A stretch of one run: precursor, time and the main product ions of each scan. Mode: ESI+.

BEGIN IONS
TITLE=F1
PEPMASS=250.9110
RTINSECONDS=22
93.0541 3
98.0644 5
103.0505 3
122.9532 3
122.9648 5
132.9092 100
133.9042 5
149.9158 94
150.9002 7
150.9159 5
150.9260 3
153.9071 3
167.9227 49
168.9365 4
169.9349 4
191.0838 3
END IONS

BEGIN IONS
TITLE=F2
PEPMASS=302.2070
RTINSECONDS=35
70.0684 23
81.0733 21
84.0856 100
95.0678 32
102.0954 85
103.0570 21
103.0993 19
110.0761 38
120.0842 25
121.0816 24
123.1162 17
130.1038 24
136.0779 17
139.0889 21
147.0926 26
158.0861 21
161.1146 50
162.1023 17
203.1216 20
205.1500 17
209.8791 50
214.1379 22
END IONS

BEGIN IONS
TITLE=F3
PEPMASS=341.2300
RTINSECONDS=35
70.0688 100
81.0445 33
84.0855 80
93.0490 22
109.0763 26
110.0608 16
110.0773 38
123.0970 22
124.1057 20
126.0581 17
129.1087 52
130.0523 17
130.0780 18
130.0863 39
130.0969 29
139.0844 17
144.0763 23
147.1157 77
172.0774 31
183.0992 20
244.1764 25
268.1906 20
END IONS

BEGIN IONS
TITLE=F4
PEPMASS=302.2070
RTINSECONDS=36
82.0732 29
84.0842 59
93.0495 36
102.0959 94
109.0779 64
110.0787 100
111.0771 36
111.0973 20
120.0832 21
121.0794 29
123.0960 24
123.1218 19
124.0812 18
124.1054 19
136.0787 23
137.1035 29
150.0950 23
151.1259 19
159.0892 40
187.1177 28
213.1215 26
221.1761 53
END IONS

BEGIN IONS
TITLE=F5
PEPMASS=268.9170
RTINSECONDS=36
81.0509 18
83.0663 23
84.0847 51
94.0533 14
95.0660 35
97.0823 18
109.0765 43
110.0752 100
110.0969 27
121.0775 25
123.0955 25
125.0730 14
141.1038 20
153.0686 19
160.1181 16
165.0750 25
165.1111 27
165.1452 14
183.1564 28
187.1355 14
193.1108 42
217.1237 14
END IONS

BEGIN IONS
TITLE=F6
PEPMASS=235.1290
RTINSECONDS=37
70.0684 7
81.0481 11
82.0560 15
83.0639 21
93.0488 28
110.0757 100
111.0784 6
121.0442 2
162.1076 6
235.1261 3
END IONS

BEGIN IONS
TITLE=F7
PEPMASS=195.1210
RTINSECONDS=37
70.0681 100
77.0418 11
80.0538 45
93.0663 8
94.0700 12
95.0770 8
97.0811 30
98.0645 82
109.0799 15
121.0793 11
122.1033 36
123.1044 18
125.0766 75
133.0784 7
136.1046 27
137.0737 7
137.1111 23
139.0901 8
146.0877 15
153.0706 8
154.0788 26
167.1204 17
END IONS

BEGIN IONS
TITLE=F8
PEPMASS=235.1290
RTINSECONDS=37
70.0692 8
81.0487 12
82.0562 13
83.0642 22
93.0490 27
95.0637 2
110.0758 100
111.0783 5
121.0432 2
137.0762 2
154.0792 2
162.1088 6
235.1275 3
END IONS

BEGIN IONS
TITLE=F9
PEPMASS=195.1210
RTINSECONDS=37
68.0537 17
70.0683 52
80.0557 21
81.0534 14
83.0576 33
91.0589 16
95.0640 14
97.0808 22
98.0651 100
99.0714 18
108.0832 14
109.0807 34
121.0797 38
122.1029 52
123.1001 19
125.0747 91
127.0643 16
135.0981 33
137.0703 15
167.0827 14
167.1209 34
167.1322 18
END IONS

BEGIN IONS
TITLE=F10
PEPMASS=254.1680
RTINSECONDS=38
70.0686 21
80.0528 3
82.0677 3
97.0804 5
98.0645 72
99.0699 5
122.1022 13
123.1017 3
125.0758 82
126.0798 4
153.0734 3
154.0784 6
167.1245 63
168.1255 5
194.1350 2
195.1199 100
196.1235 11
END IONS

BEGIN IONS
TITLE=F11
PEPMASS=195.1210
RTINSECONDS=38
70.0697 83
80.0544 29
91.0572 100
94.0722 34
97.0821 24
98.0670 98
99.0702 23
109.0791 49
110.0712 32
117.0567 20
122.0851 31
123.0957 17
124.1062 16
125.0760 85
126.0849 18
133.0769 57
136.1081 28
147.0996 29
149.1143 17
150.0992 18
167.1208 29
195.1195 24
END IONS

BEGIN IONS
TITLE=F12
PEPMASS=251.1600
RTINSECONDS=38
70.0687 20
81.0489 7
82.0578 10
83.0643 18
86.1007 4
93.0493 16
95.0634 6
97.0800 5
98.0643 61
99.0705 3
110.0758 76
111.0783 3
122.1007 13
125.0758 73
126.0807 3
150.0947 2
154.0794 6
167.1238 57
178.1399 7
194.1346 3
195.1199 100
196.1257 3
END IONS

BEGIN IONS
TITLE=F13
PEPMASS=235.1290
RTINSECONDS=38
70.0687 8
81.0489 13
82.0561 15
83.0644 23
93.0491 29
95.0648 2
110.0759 100
111.0788 6
121.0445 3
121.0806 2
154.0770 2
162.1077 6
235.1277 2
END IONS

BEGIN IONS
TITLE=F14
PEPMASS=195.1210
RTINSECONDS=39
69.0416 15
70.0669 100
80.0541 55
82.0679 16
91.0583 69
97.0827 19
98.0641 65
99.0733 22
109.0815 30
119.0656 19
121.0839 22
122.1026 14
123.0999 21
125.0770 86
135.0967 19
145.0718 20
149.1140 14
151.1241 13
154.0792 30
156.9802 16
167.1186 13
195.1212 24
END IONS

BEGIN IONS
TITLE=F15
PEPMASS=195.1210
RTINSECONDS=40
70.0704 90
80.0549 46
82.0732 18
91.0617 52
91.1244 15
92.0529 15
96.0751 15
98.0640 100
99.0704 16
105.0763 16
109.0826 100
115.0579 14
122.1040 49
125.0749 83
130.0672 18
134.0661 21
137.0762 14
137.1082 50
149.1165 21
154.0767 32
169.0841 23
195.1236 18
END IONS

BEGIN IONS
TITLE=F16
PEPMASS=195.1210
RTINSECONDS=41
70.0695 55
81.0378 15
82.0691 18
91.0591 62
98.0642 100
99.0695 13
109.0826 42
122.1020 33
125.0708 65
126.0796 19
134.0888 13
137.1151 10
139.1185 23
145.0759 10
147.0949 22
148.1068 10
154.0761 24
165.0744 10
167.0789 20
167.1199 60
167.1293 16
195.1179 13
END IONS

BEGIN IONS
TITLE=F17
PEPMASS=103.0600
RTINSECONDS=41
51.0294 3
65.0435 2
73.0152 3
74.0175 14
76.0346 20
77.0428 100
78.0466 13
79.0453 3
83.9992 3
85.0156 3
87.0264 2
103.0585 15
END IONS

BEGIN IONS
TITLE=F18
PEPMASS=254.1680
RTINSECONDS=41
70.0693 19
80.0533 3
97.0802 4
98.0643 69
99.0695 6
122.1011 14
123.1020 3
125.0755 78
126.0788 5
153.0720 3
154.0787 7
167.1239 63
168.1272 6
194.1362 3
195.1198 100
196.1225 10
END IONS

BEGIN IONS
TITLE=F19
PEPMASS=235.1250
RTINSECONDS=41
70.0688 7
81.0479 11
82.0566 10
83.0642 20
93.0491 24
95.0630 4
110.0758 100
111.0778 4
121.0445 2
154.0769 3
162.1091 5
235.1252 3
END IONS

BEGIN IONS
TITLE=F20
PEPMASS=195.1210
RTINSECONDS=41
70.0683 100
77.0421 8
78.0378 8
91.0556 35
96.0775 12
97.0828 10
98.0628 91
110.0867 14
115.0560 8
120.0391 30
121.0829 25
122.0916 16
123.0965 16
125.0756 37
126.0805 20
135.0970 19
137.1082 8
147.1016 12
154.0830 38
164.0669 8
167.1215 13
168.0768 10
END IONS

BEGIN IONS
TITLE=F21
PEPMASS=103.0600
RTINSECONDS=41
62.0178 2
74.0193 10
77.0423 100
78.0442 19
86.0202 3
103.0569 9
END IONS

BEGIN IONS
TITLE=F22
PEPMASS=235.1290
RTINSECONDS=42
70.0690 6
81.0487 12
82.0564 13
83.0636 23
93.0493 26
95.0660 2
110.0757 100
111.0778 4
121.0423 3
121.0798 2
154.0789 3
162.1093 4
235.1263 3
END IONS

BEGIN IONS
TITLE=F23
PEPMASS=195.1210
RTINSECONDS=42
70.0687 100
80.0555 30
91.0586 55
97.0814 13
98.0637 94
106.0698 20
122.1029 12
123.0959 21
125.0775 45
128.0635 12
131.0647 15
134.0872 12
134.0966 14
135.1018 12
136.1246 15
137.1114 23
147.0630 16
154.0786 23
166.1152 17
167.1147 12
167.1239 40
195.1211 22
END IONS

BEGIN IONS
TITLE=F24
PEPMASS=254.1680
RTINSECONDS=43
70.0691 20
80.0532 3
97.0812 3
98.0642 60
99.0692 6
122.1006 15
123.0991 3
125.0757 72
126.0796 6
154.0789 7
167.1241 55
168.1256 5
193.1043 2
194.1344 2
195.1198 100
196.1227 12
END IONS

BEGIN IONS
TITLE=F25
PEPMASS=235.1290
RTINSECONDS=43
70.0691 6
81.0488 11
82.0568 11
83.0644 20
93.0487 23
109.0768 2
110.0758 100
111.0793 4
162.1081 5
END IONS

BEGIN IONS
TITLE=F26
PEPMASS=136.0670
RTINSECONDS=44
65.0174 2
67.0327 3
91.0580 8
92.0285 42
93.0304 2
93.0494 7
94.0447 7
107.0539 2
109.0565 3
119.0399 100
120.0414 5
136.0673 16
END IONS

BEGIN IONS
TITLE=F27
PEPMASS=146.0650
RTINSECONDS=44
65.0414 2
77.0432 17
78.0461 10
89.0437 16
90.0486 12
91.0586 100
92.0627 8
93.0749 2
103.0575 6
104.0615 5
108.0463 2
116.0642 2
117.0627 30
118.0694 21
119.0533 3
144.0835 3
END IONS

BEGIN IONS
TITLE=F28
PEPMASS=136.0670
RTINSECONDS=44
65.0169 3
67.0338 3
77.0165 2
91.0582 9
92.0285 38
93.0489 6
94.0435 7
107.0537 3
109.0557 3
119.0400 100
120.0426 6
136.0675 15
END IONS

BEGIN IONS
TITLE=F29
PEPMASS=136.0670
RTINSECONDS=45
65.0181 2
67.0325 3
82.0427 2
91.0573 11
92.0283 41
93.0479 4
94.0440 7
107.0540 4
109.0540 2
119.0397 100
120.0423 6
136.0670 13
END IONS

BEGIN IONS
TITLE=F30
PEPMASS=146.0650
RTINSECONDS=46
65.0428 3
75.0261 2
77.0426 17
78.0451 8
89.0419 21
90.0503 11
91.0582 100
92.0603 12
103.0592 8
104.0618 5
108.0476 2
116.0659 4
117.0626 25
118.0691 22
128.0520 2
144.0835 5
END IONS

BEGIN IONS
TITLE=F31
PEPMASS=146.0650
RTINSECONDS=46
65.0409 4
77.0415 19
78.0447 11
89.0425 11
90.0497 16
91.0584 100
92.0609 5
101.0418 4
102.0538 2
103.0579 3
104.0626 8
116.0605 6
117.0618 34
118.0700 21
128.0590 2
130.0664 2
END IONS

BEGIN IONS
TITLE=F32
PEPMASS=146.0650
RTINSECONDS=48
65.0422 4
77.0429 17
78.0471 7
89.0430 13
90.0502 11
91.0582 100
92.0620 7
103.0574 5
104.0607 4
116.0597 6
117.0631 35
118.0689 17
128.0575 4
144.0838 4
146.0641 2
END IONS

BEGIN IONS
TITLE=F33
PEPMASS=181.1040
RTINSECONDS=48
70.0686 64
77.0434 20
80.0516 7
84.0498 13
89.0428 7
91.0581 100
92.0635 9
95.0534 21
98.0646 7
107.0531 32
107.0790 9
108.0417 10
109.0829 7
113.0412 7
115.0612 18
119.0526 15
123.0481 9
125.0757 76
127.0575 13
140.0562 25
153.1079 9
181.1040 19
END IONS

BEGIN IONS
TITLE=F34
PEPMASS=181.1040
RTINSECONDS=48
68.0536 6
70.0699 25
77.0418 16
84.0506 6
91.0586 100
92.0597 5
95.0524 22
98.0681 4
103.0564 4
107.0540 16
108.0814 9
113.0422 7
115.0581 28
116.0534 6
117.0667 5
119.0541 16
125.0767 31
135.0379 6
135.1010 4
140.0544 27
142.0712 7
181.1006 11
END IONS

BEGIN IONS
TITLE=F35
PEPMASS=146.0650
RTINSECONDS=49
65.0421 5
77.0431 21
78.0475 7
89.0426 16
90.0494 13
91.0583 100
92.0614 10
93.0718 2
103.0573 8
104.0613 7
116.0624 5
117.0617 34
118.0679 17
119.0686 4
128.0581 3
144.0793 5
146.0668 2
END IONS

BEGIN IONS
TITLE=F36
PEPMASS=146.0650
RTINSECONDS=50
77.0428 23
78.0465 9
89.0427 15
90.0494 14
91.0578 100
92.0614 6
103.0591 5
104.0602 7
116.0575 3
117.0619 33
118.0706 19
128.0538 3
144.0831 4
146.0665 4
END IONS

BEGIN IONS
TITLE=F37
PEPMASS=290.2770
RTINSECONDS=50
74.0641 4
77.0426 2
79.0570 3
88.0799 100
89.0809 3
91.0588 6
95.0647 4
103.0579 4
107.0533 8
109.0789 4
118.0667 3
118.0916 14
119.0579 3
130.0707 9
132.0502 4
136.0794 7
156.0808 3
242.2561 75
243.2558 8
272.2638 3
290.2811 3
END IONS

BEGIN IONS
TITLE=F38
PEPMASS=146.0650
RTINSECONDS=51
65.0427 2
77.0422 20
78.0452 11
89.0430 16
90.0498 14
91.0583 100
92.0618 7
101.0428 2
103.0558 5
104.0615 7
116.0611 5
117.0619 40
118.0686 22
128.0578 2
144.0823 6
146.0656 4
END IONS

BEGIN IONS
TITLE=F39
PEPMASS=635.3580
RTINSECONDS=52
70.0690 18
86.1003 8
98.0633 3
126.0604 6
181.1038 6
183.1566 3
195.1177 2
199.1155 8
209.0992 2
217.1253 100
218.1295 8
296.1669 5
314.1808 49
315.1863 7
END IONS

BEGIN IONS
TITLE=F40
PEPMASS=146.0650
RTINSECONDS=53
65.0429 6
77.0420 31
78.0460 12
89.0428 15
90.0502 17
91.0584 100
92.0618 10
101.0405 2
103.0580 6
104.0601 7
116.0604 3
117.0622 35
118.0695 16
128.0593 2
144.0787 4
146.0669 12
END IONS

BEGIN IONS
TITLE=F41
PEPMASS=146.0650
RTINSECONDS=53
65.0424 4
77.0420 23
78.0463 7
89.0420 12
90.0493 11
91.0584 100
92.0609 8
93.0720 3
101.0443 3
103.0583 5
104.0603 14
116.0602 7
117.0620 28
118.0690 15
128.0577 5
146.0658 14
END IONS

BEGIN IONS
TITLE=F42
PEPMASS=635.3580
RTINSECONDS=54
70.0689 17
86.1015 9
98.0630 3
126.0582 3
136.0777 2
181.1025 4
183.1566 3
195.1203 4
199.1154 5
217.1258 100
218.1289 6
294.1912 2
296.1676 4
314.1805 45
315.1819 7
END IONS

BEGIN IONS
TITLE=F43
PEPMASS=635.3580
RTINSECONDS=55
70.0692 20
86.1014 7
98.0648 3
126.0599 4
181.1033 4
183.1557 4
195.1170 4
199.1160 5
209.0992 3
217.1255 100
218.1286 8
296.1682 4
314.1797 45
315.1836 4
END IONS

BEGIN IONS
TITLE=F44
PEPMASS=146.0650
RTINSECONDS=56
65.0414 3
77.0430 42
78.0460 14
89.0428 13
90.0503 17
91.0583 100
92.0626 8
93.0734 4
101.0423 4
103.0571 9
104.0591 14
116.0619 7
117.0624 36
118.0681 23
128.0498 4
128.0641 2
129.0572 3
143.0757 2
144.0795 4
146.0661 25
END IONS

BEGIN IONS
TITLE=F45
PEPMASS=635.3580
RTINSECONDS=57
70.0687 16
86.1003 9
98.0657 4
126.0612 4
167.1247 3
181.1040 5
183.1550 3
195.1193 4
199.1132 6
209.0974 4
211.1496 3
217.1250 100
218.1266 8
296.1664 3
314.1805 45
315.1842 5
END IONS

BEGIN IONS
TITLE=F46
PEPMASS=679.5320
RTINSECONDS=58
100.1163 41
128.0744 5
182.1601 31
209.1720 79
210.1570 100
211.1603 9
226.1988 13
227.1833 6
228.1678 6
309.2647 6
326.2892 21
336.2391 20
337.2284 8
343.3146 8
435.3457 15
436.3380 9
452.3730 15
453.3647 8
552.4597 7
661.5167 16
662.5224 7
679.5294 87
END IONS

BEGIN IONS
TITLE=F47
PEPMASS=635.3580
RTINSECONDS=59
70.0684 17
86.1011 8
98.0638 3
126.0600 4
136.0818 4
167.1216 2
181.1045 6
183.1550 3
184.2122 3
195.1209 4
199.1141 7
209.1000 3
211.1522 2
217.1260 100
218.1272 12
296.1703 5
314.1810 57
315.1835 8
END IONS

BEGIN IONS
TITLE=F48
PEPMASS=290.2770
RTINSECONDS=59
74.0642 3
88.0799 100
89.0820 4
118.0911 13
130.0710 3
242.2560 74
243.2591 12
272.2629 3
END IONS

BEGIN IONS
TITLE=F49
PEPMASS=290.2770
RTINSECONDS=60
74.0645 2
88.0799 100
89.0826 3
118.0914 11
242.2561 70
243.2587 13
END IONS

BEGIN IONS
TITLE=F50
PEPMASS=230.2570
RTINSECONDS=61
70.0686 40
81.0437 23
82.0690 27
84.0462 33
91.0592 21
103.0623 31
115.0581 56
117.0644 33
118.0747 38
120.0865 45
125.0778 63
126.0762 23
128.0596 100
129.0750 31
130.0696 39
131.0705 21
138.0764 26
141.0759 39
167.0770 21
181.1044 49
212.2459 64
230.2558 19
END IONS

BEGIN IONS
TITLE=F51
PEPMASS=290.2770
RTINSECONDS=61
74.0638 2
88.0799 100
89.0834 4
118.0907 15
130.0680 2
242.2557 71
243.2596 12
END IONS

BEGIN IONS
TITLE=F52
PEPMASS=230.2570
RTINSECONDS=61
70.0694 60
77.0447 16
80.0544 18
83.0591 18
84.0483 16
103.0585 37
107.0545 15
115.0607 18
118.0679 22
120.0877 18
124.0872 16
125.0760 100
126.0772 45
129.0728 18
130.0692 29
133.0861 20
143.0781 15
154.1127 21
167.0799 25
181.1037 48
212.2486 15
216.0974 16
END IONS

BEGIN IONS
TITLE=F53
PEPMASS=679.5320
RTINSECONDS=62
100.1162 43
128.0766 6
182.1603 23
209.1718 79
210.1571 98
211.1599 8
226.1989 12
227.1882 6
228.1665 6
309.2634 7
326.2896 20
336.2387 23
337.2309 8
343.3137 6
435.3466 16
436.3354 7
452.3725 15
453.3617 10
552.4644 8
661.5192 21
662.5192 8
679.5294 100
END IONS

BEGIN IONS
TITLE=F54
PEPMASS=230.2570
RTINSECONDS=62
70.0681 32
77.0443 23
80.0552 16
81.0489 19
84.0507 20
91.0574 14
103.0584 31
106.0702 13
115.0567 20
125.0775 100
126.0730 20
129.0711 31
130.0694 33
137.0711 14
144.0903 16
181.1036 63
182.1085 24
185.0843 20
185.1196 14
203.0804 20
212.2458 24
230.2549 20
END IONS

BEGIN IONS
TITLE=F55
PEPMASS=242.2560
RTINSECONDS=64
68.0529 4
70.0693 49
77.0431 9
79.0586 3
87.0732 6
88.0801 9
91.0575 9
93.0738 6
97.0787 7
98.0644 35
103.0584 54
105.0720 6
118.0704 4
120.0855 100
121.0867 7
125.0744 9
137.0758 13
153.0725 28
154.0796 72
170.0992 5
172.1192 13
183.0733 3
END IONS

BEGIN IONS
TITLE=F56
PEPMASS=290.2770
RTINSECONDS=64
74.0638 3
88.0796 100
89.0832 3
118.0907 13
242.2555 69
243.2587 12
END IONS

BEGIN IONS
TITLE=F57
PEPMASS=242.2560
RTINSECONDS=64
70.0683 40
77.0431 7
79.0551 4
80.0538 3
88.0800 10
91.0582 8
93.0750 4
97.0803 6
98.0629 34
102.0502 3
103.0579 50
112.0332 4
120.0850 100
121.0877 5
125.0770 5
126.0838 3
130.0666 8
137.0757 7
153.0710 20
154.0790 59
170.1017 3
172.1161 11
END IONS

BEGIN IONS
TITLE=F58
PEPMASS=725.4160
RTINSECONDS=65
70.0688 41
84.0486 29
86.0995 14
91.0569 11
101.0765 14
102.0589 31
115.0910 82
119.0539 8
136.0807 100
141.1094 16
198.1307 15
226.1261 46
231.1063 9
240.2419 13
244.1285 8
247.1178 18
249.1672 12
252.1424 8
260.1442 10
265.1368 8
278.1605 8
302.1466 8
END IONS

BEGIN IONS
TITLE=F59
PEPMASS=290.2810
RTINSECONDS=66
74.0621 3
88.0797 100
89.0824 3
91.0599 2
105.0734 3
118.0912 12
119.0917 2
130.0705 3
149.1235 2
242.2551 54
243.2586 10
END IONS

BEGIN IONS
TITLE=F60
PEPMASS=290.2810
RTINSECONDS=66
74.0645 3
88.0800 100
89.0830 4
118.0914 13
130.0706 5
132.0889 3
178.1671 3
242.2567 67
243.2601 12
272.2689 3
END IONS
